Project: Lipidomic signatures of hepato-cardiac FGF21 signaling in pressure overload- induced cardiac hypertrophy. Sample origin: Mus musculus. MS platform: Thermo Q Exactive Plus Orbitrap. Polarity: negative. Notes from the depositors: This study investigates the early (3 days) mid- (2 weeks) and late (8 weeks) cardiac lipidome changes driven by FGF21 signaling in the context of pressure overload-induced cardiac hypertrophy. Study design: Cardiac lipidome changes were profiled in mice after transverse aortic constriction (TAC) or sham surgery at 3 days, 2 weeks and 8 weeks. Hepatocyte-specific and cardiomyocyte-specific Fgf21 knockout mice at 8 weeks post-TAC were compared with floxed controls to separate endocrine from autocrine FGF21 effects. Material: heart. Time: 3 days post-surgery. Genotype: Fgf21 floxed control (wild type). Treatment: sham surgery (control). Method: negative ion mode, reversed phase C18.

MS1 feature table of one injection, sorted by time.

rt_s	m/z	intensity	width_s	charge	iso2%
960	1176.8629	6.1e4	5	2	-
961	163.8391	1.2e5	4	-	-
961	153.8674	1.1e5	6	-	-
961	180.8585	1.1e5	5	-	-
961	165.8362	9.1e4	4	-	-
961	161.9124	8.7e4	4	-	-
961	194.9050	8.3e4	5	-	-
961	243.8993	8.2e4	6	-	-
961	178.8578	7.8e4	5	-	-
961	1226.9109	2.7e5	7	1	29
961	219.8323	9.4e4	6	-	-
961	155.8644	7.0e4	7	-	-
962	243.9530	7.3e4	7	-	-
962	1409.9870	1.3e5	7	1	52
964	193.0861	6.8e4	95	-	-
966	1436.0026	2.5e5	8	1	37
968	1486.0177	2.5e5	6	1	48
968	726.5034	1.9e5	4	2	-
968	725.4959	9.3e4	4	-	-
969	739.5115	2.8e5	4	2	-
969	713.4959	1.3e5	5	2	-
969	724.4872	7.1e4	2	-	-
969	1205.3965	6.3e4	2	-	-
970	186.1027	2.9e5	160	-	-
971	988.8356	9.2e4	3	1	-
974	1442.0129	6.3e4	11	1	-
975	199.8502	8.7e4	5	-	-
975	325.1808	6.3e4	44	-	-
976	739.5113	2.5e5	6	2	-
976	159.9776	1.6e5	49	-	-
976	194.9050	1.5e5	9	-	-
976	738.5037	1.1e5	7	2	-
976	713.4959	1.1e5	6	2	-
976	164.8371	6.3e4	9	-	-
976	176.8582	6.2e4	9	-	-
977	342.8558	1.9e5	9	-	-
977	162.8413	1.8e5	9	-	-
977	164.8384	1.7e5	7	-	-
977	723.4804	1.5e5	7	2	-
977	752.5188	1.0e5	7	2	-
